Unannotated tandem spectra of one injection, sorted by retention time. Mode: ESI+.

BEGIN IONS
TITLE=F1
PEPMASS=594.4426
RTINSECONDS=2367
171.138 6
175.133 100
176.136 8
227.201 9
233.175 46
239.094 6
282.279 8
283.263 71
285.010 23
286.009 6
291.216 11
299.061 32
300.061 7
307.262 6
309.279 19
310.282 25
313.273 19
349.259 5
355.069 19
356.071 7
505.334 8
563.379 10
END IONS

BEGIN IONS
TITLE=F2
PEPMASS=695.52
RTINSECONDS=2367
157.122 3
175.133 6
199.169 17
233.174 3
285.009 3
299.061 4
307.263 2
309.278 100
310.282 17
313.273 2
355.069 3
525.180 2
581.241 3
END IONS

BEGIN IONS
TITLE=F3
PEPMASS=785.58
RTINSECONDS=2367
171.138 81
172.141 10
175.133 22
176.136 2
199.169 14
200.173 3
227.200 100
228.204 17
233.174 11
285.009 2
291.217 2
299.062 5
309.279 3
355.069 2
455.399 5
END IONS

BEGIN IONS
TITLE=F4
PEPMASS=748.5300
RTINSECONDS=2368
157.122 41
169.026 100
175.133 84
177.112 41
185.190 26
187.037 38
213.052 27
229.216 30
231.062 41
233.175 44
251.159 29
257.078 27
275.088 29
285.009 37
299.062 58
307.263 29
311.294 19
313.272 21
327.193 17
355.070 48
415.245 23
746.511 68
END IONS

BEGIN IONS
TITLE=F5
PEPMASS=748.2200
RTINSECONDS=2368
157.122 32
169.026 100
175.133 76
177.112 36
185.190 22
187.037 33
213.052 29
229.216 24
231.063 37
233.175 27
251.158 32
257.079 25
275.089 33
285.009 37
299.061 58
307.261 28
313.274 22
355.070 34
371.219 20
415.245 24
745.507 36
746.511 44
END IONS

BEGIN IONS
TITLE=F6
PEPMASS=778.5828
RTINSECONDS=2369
173.117 6
175.133 100
176.136 9
233.174 49
234.178 7
285.009 19
291.216 12
299.061 29
300.062 8
307.264 7
309.224 6
313.274 14
355.069 23
356.071 8
359.028 6
367.269 6
447.287 7
505.335 10
563.380 9
621.417 8
679.459 11
737.502 12
END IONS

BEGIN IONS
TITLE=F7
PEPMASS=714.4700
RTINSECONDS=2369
175.133 24
212.049 12
226.065 14
227.201 20
233.175 12
240.080 22
254.096 18
268.112 13
283.263 23
299.062 17
308.141 20
310.158 85
311.164 37
313.273 100
314.277 24
329.177 99
330.180 21
347.188 43
358.216 9
385.200 10
402.208 11
403.212 15
END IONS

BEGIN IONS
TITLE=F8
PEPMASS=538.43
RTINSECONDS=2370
133.086 2
135.117 2
227.200 15
247.242 4
256.263 53
257.267 11
265.252 3
282.279 5
283.263 100
284.266 20
285.269 2
299.061 3
END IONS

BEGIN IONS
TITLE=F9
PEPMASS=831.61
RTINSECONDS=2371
172.141 24
175.133 17
199.169 32
200.173 12
227.200 100
228.204 46
239.237 8
247.242 9
282.279 19
285.009 9
299.061 11
313.273 47
314.277 12
328.180 14
329.178 17
355.069 12
387.203 12
402.217 16
403.216 15
405.214 26
407.210 11
461.240 9
END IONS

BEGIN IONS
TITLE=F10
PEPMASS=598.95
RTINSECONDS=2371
133.086 11
157.122 43
158.126 5
159.138 8
173.118 6
175.133 100
176.137 11
233.175 41
234.178 3
255.231 6
270.279 12
283.263 27
284.267 12
285.009 7
291.217 8
299.063 13
313.273 5
355.069 6
389.251 6
447.290 3
505.335 8
563.373 7
END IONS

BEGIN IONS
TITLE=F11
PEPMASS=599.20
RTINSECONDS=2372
133.086 13
157.122 40
159.138 7
169.026 3
173.117 3
175.133 100
176.136 10
233.175 43
234.177 7
251.184 4
255.232 7
270.279 9
283.263 17
284.266 4
291.216 8
299.062 10
309.228 3
355.069 3
367.268 8
447.291 3
505.331 6
563.375 3
END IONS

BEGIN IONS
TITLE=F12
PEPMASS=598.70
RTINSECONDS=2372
133.086 14
157.122 41
159.138 10
173.117 5
175.133 100
176.136 9
227.200 5
233.175 35
234.179 5
251.185 7
255.231 6
270.280 10
283.262 35
284.265 10
291.216 10
299.061 14
300.061 7
309.226 5
355.069 5
447.289 5
505.332 6
563.375 7
END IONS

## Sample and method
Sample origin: Theonella swinhoei
Mass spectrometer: Q Exactive
Preparation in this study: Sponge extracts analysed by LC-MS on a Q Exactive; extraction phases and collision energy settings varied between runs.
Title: Theonella swinhoei (white chemotype)
Accession: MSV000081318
